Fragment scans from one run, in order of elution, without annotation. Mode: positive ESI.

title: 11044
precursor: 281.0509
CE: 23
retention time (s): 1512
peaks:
144.0621 ... 53
228.9655 ... 55
247.1333 ... 47
254.8427 ... 53
281.0505 ... 100
$$$$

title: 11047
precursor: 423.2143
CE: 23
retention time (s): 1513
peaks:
122.9303 ... 6
228.9642 ... 11
263.9330 ... 5
318.2315 ... 6
386.8994 ... 5
423.2131 ... 100
$$$$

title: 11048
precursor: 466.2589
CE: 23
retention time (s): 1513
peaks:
56.9085 ... 15
146.9739 ... 12
157.0247 ... 14
228.9655 ... 100
291.9769 ... 10
346.0001 ... 11
395.4228 ... 12
$$$$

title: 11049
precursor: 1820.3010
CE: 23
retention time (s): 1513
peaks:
805.6378 ... 100
1693.2251 ... 97
$$$$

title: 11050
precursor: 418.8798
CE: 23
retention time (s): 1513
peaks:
100.9882 ... 100
128.0765 ... 96
144.1794 ... 96
151.8734 ... 97
238.2917 ... 97
243.2746 ... 86
$$$$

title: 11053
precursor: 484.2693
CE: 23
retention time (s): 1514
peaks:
55.0811 ... 30
69.9464 ... 28
82.0416 ... 25
84.9806 ... 25
134.8370 ... 34
176.0517 ... 25
202.0657 ... 56
228.9702 ... 31
249.7554 ... 31
266.2657 ... 29
275.7685 ... 30
340.8750 ... 30
390.4503 ... 33
454.2789 ... 29
484.2752 ... 100
$$$$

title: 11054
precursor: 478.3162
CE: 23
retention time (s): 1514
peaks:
56.8617 ... 100
64.3163 ... 84
69.3753 ... 89
73.0635 ... 68
74.0473 ... 87
177.7568 ... 77
183.3934 ... 88
201.3052 ... 78
232.3262 ... 71
$$$$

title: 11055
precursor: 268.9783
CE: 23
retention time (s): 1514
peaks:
89.0391 ... 40
96.9903 ... 44
158.0358 ... 45
166.8557 ... 54
228.9658 ... 100
$$$$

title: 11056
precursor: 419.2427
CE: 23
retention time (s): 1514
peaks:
54.0043 ... 100
68.9095 ... 95
147.1224 ... 94
250.1370 ... 95
$$$$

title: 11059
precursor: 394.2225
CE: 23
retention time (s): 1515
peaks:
64.9060 ... 48
149.8617 ... 55
202.0891 ... 100
228.9610 ... 83
248.9701 ... 50
$$$$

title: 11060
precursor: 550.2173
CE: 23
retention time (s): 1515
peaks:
59.7264 ... 53
59.8792 ... 37
60.3403 ... 44
73.6733 ... 50
75.2748 ... 43
77.8585 ... 39
90.5484 ... 44
95.1482 ... 40
100.3786 ... 40
202.0658 ... 100
228.9666 ... 76
257.8093 ... 49
266.4683 ... 60
$$$$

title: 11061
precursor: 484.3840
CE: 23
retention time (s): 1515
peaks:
78.0097 ... 76
80.9725 ... 77
87.0234 ... 85
111.9580 ... 85
154.1955 ... 89
160.9167 ... 85
346.1029 ... 78
349.0244 ... 100
376.6983 ... 87
$$$$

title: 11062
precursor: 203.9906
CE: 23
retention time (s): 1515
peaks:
56.0453 ... 15
62.9692 ... 14
64.9003 ... 15
78.0377 ... 18
203.9910 ... 100
$$$$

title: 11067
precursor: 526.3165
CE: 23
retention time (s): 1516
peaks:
202.0891 ... 100
298.9336 ... 53
380.8954 ... 65
453.6518 ... 52
$$$$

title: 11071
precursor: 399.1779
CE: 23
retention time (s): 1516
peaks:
120.1436 ... 2
142.0385 ... 2
163.9378 ... 2
192.9623 ... 2
228.9688 ... 3
256.2547 ... 2
336.6645 ... 2
399.1773 ... 100
$$$$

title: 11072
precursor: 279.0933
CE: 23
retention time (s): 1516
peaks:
118.0324 ... 5
136.8985 ... 5
161.1938 ... 6
165.8756 ... 4
251.1129 ... 6
279.0933 ... 100
$$$$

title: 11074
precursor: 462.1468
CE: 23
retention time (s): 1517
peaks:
80.0974 ... 64
88.9782 ... 79
111.1223 ... 76
136.9330 ... 65
152.1072 ... 61
164.0726 ... 65
202.0657 ... 100
271.8607 ... 61
274.6980 ... 62
395.4850 ... 75
437.3701 ... 66
$$$$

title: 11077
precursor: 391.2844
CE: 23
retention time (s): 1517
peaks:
70.9027 ... 72
88.9779 ... 74
114.0675 ... 65
121.0993 ... 65
126.1357 ... 64
177.9874 ... 60
228.9681 ... 100
269.0320 ... 73
278.6983 ... 66
$$$$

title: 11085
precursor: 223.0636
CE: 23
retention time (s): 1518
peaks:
98.0164 ... 15
153.8944 ... 14
223.0633 ... 100
$$$$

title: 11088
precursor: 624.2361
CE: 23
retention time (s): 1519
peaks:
67.9533 ... 100
91.9938 ... 87
97.0115 ... 93
175.8261 ... 92
459.7114 ... 97
$$$$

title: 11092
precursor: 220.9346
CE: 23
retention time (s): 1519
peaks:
90.9765 ... 100
117.0213 ... 14
161.0945 ... 14
165.0549 ... 13
$$$$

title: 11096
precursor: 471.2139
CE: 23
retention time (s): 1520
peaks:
53.9950 ... 20
104.0477 ... 20
149.0829 ... 17
188.0546 ... 18
202.0890 ... 34
332.8027 ... 18
471.2159 ... 100
$$$$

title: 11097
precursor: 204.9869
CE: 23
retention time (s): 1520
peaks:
88.9779 ... 19
131.0630 ... 12
204.9867 ... 100
$$$$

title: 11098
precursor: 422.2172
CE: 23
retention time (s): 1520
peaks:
60.0154 ... 73
85.1204 ... 67
228.9659 ... 100
364.2469 ... 75
396.8242 ... 76
$$$$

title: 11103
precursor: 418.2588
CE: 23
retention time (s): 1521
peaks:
71.9933 ... 54
91.9876 ... 61
117.0417 ... 52
129.9981 ... 62
228.9647 ... 100
382.2135 ... 60
$$$$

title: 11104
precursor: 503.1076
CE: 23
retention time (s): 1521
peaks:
87.0190 ... 41
97.1219 ... 42
149.0449 ... 48
188.1894 ... 51
207.8799 ... 40
281.0520 ... 52
282.8445 ... 40
284.9608 ... 49
299.0622 ... 100
299.3204 ... 50
415.0375 ... 90
$$$$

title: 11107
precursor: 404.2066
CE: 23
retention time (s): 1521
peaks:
79.0356 ... 49
91.8870 ... 55
142.0214 ... 51
202.0656 ... 100
228.9625 ... 72
$$$$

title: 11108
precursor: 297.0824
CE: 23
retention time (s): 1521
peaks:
53.0093 ... 54
88.0936 ... 67
202.0889 ... 100
228.9613 ... 86
242.0614 ... 71
291.2888 ... 59
$$$$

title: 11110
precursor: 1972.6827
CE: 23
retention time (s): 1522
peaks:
154.5049 ... 52
190.3278 ... 56
202.0889 ... 100
258.8318 ... 50
413.3338 ... 49
604.0659 ... 49
785.6823 ... 56
1624.9208 ... 55
1773.9209 ... 65
$$$$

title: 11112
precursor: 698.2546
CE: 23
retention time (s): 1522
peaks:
88.9782 ... 93
99.1900 ... 92
112.9868 ... 100
120.5875 ... 98
168.3207 ... 89
172.1575 ... 98
$$$$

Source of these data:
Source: Homo sapiens
Mass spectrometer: Thermo Orbitrap Exploris 240
Sample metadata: material: cultured fibroblast cells; time: 24 hours post infection; strain: HFF-hTERT fibroblasts; treatment: mock infection; sample source: Primary human fibroblast cells (HFF); infection status: Uninfected
Title: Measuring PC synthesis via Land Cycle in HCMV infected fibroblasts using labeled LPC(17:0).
